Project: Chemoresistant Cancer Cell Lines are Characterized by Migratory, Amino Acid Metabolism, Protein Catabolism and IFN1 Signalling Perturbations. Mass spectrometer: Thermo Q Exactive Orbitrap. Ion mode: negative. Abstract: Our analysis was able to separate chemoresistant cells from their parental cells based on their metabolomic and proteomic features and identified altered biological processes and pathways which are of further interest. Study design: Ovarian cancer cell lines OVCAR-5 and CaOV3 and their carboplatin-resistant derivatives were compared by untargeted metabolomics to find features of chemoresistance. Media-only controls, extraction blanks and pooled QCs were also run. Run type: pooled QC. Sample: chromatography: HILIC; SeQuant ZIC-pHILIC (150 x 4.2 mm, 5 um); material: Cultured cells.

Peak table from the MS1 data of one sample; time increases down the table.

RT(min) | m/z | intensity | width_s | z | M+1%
7.22 | 301.767 | 3.1e6 | 22 | - | -
7.22 | 392.697 | 2.7e6 | 21 | - | -
7.22 | 634.348 | 1.8e6 | 10 | 1 | 33
7.22 | 206.976 | 1.0e6 | 16 | - | -
7.22 | 396.693 | 9.6e5 | 21 | - | -
7.22 | 307.761 | 8.3e5 | 22 | - | -
7.22 | 581.948 | 5.3e5 | 19 | - | -
7.22 | 570.561 | 4.9e5 | 23 | - | -
7.23 | 96.935 | 1.0e6 | 13 | - | -
7.23 | 479.631 | 5.5e5 | 22 | - | -
7.23 | 401.123 | 4.4e5 | 10 | - | -
7.25 | 87.045 | 1.9e6 | 10 | - | -
7.25 | 254.697 | 6.9e5 | 13 | 3 | 29
7.25 | 580.949 | 6.0e5 | 16 | - | -
7.25 | 884.487 | 5.8e5 | 16 | - | -
7.25 | 548.989 | 5.6e5 | 15 | - | -
7.25 | 514.672 | 3.9e5 | 11 | 1 | 29
7.28 | 577.952 | 1.7e6 | 20 | - | -
7.28 | 198.864 | 1.6e6 | 22 | - | -
7.28 | 376.729 | 1.2e6 | 20 | - | -
7.28 | 372.733 | 1.0e6 | 20 | - | -
7.28 | 463.663 | 7.4e5 | 20 | - | -
7.28 | 1094.989 | 6.7e5 | 15 | 1 | 105
7.28 | 258.014 | 5.2e5 | 15 | - | -
7.30 | 287.797 | 1.8e6 | 21 | - | -
7.30 | 515.024 | 1.5e6 | 16 | - | -
7.30 | 517.025 | 1.3e6 | 16 | - | -
7.30 | 1096.988 | 1.1e6 | 12 | 1 | 67
7.30 | 302.978 | 8.3e5 | 14 | - | -
7.30 | 606.962 | 6.4e5 | 17 | 1 | 34
7.30 | 266.478 | 6.2e5 | 16 | - | -
7.30 | 267.478 | 6.1e5 | 16 | 2 | 22
7.30 | 298.155 | 5.8e5 | 17 | - | -
7.30 | 557.089 | 4.8e5 | 13 | - | -
7.30 | 143.035 | 4.6e5 | 87 | - | -
7.30 | 289.472 | 4.4e5 | 17 | 2 | 36
7.31 | 516.029 | 3.5e6 | 17 | - | -
7.31 | 205.984 | 1.7e6 | 15 | - | -
7.31 | 660.098 | 1.2e6 | 10 | 1 | 39
7.31 | 470.027 | 9.0e5 | 17 | 1 | 35
7.31 | 546.990 | 5.6e5 | 10 | 2 | 110
7.31 | 364.992 | 5.5e5 | 15 | 1 | 36
7.33 | 518.026 | 2.0e6 | 17 | 1 | 30
7.33 | 579.951 | 1.7e6 | 20 | - | -
7.33 | 578.946 | 1.3e6 | 20 | - | -
7.33 | 576.945 | 9.4e5 | 21 | - | -
7.33 | 547.991 | 8.3e5 | 15 | 2 | 53
7.33 | 604.964 | 7.3e5 | 16 | - | -
7.34 | 374.731 | 1.9e6 | 32 | - | -
7.34 | 883.485 | 1.1e6 | 16 | - | -
7.36 | 424.092 | 5.8e5 | 16 | - | -
7.36 | 288.473 | 5.0e5 | 17 | - | -
7.36 | 125.024 | 4.7e5 | 19 | - | -
7.39 | 583.523 | 5.6e5 | 7 | - | -
7.40 | 581.526 | 5.6e5 | 8 | - | -
7.40 | 579.528 | 4.7e5 | 10 | - | -
7.42 | 87.045 | 2.4e6 | 22 | 1 | 7
7.42 | 490.595 | 1.1e6 | 8 | - | -
7.42 | 652.491 | 7.6e5 | 7 | - | -
7.43 | 492.593 | 1.4e6 | 9 | - | -
7.43 | 561.561 | 1.3e6 | 28 | - | -
7.43 | 567.556 | 5.9e5 | 18 | - | -
7.43 | 654.490 | 5.5e5 | 7 | - | -
7.43 | 650.494 | 5.5e5 | 9 | - | -
7.43 | 488.598 | 4.4e5 | 10 | - | -
7.43 | 496.589 | 4.2e5 | 14 | - | -
7.45 | 476.625 | 2.8e6 | 75 | - | -
7.45 | 563.560 | 1.8e6 | 18 | 1 | 7
7.45 | 478.623 | 1.0e6 | 76 | - | -
7.45 | 559.564 | 5.8e5 | 17 | - | -
7.45 | 367.729 | 5.3e5 | 25 | - | -
7.45 | 363.733 | 4.7e5 | 93 | - | -
7.51 | 308.780 | 8.8e5 | 25 | - | -
7.51 | 138.056 | 4.5e5 | 25 | - | -
7.51 | 189.837 | 4.1e5 | 25 | - | -
7.52 | 470.631 | 2.1e6 | 76 | - | -
7.52 | 217.850 | 1.1e6 | 22 | - | -
7.52 | 585.203 | 6.5e5 | 52 | - | -
7.52 | 199.884 | 5.7e5 | 19 | - | -
7.52 | 290.814 | 5.4e5 | 17 | - | -
7.52 | 310.778 | 5.1e5 | 25 | - | -
7.52 | 169.873 | 4.6e5 | 25 | - | -
7.52 | 288.816 | 4.2e5 | 19 | - | -
7.52 | 171.871 | 3.8e5 | 22 | - | -
7.54 | 96.935 | 2.3e6 | 13 | - | -
7.54 | 587.200 | 6.4e5 | 67 | 1 | 28
7.54 | 267.090 | 5.3e5 | 12 | - | -
7.54 | 407.656 | 4.9e5 | 37 | - | -
7.54 | 187.839 | 4.1e5 | 14 | - | -
7.54 | 205.848 | 3.8e5 | 6 | - | -
7.55 | 219.847 | 1.1e6 | 18 | - | -
7.55 | 221.845 | 4.8e5 | 23 | - | -
7.57 | 405.658 | 1.7e6 | 69 | - | -
7.57 | 147.066 | 1.2e6 | 21 | - | -
7.57 | 137.035 | 4.6e5 | 18 | - | -
7.57 | 201.882 | 4.6e5 | 22 | - | -
7.58 | 85.029 | 5.2e5 | 13 | - | -
7.58 | 397.712 | 4.3e5 | 17 | - | -
7.60 | 234.761 | 1.3e6 | 62 | - | -
7.60 | 306.782 | 5.6e5 | 21 | - | -
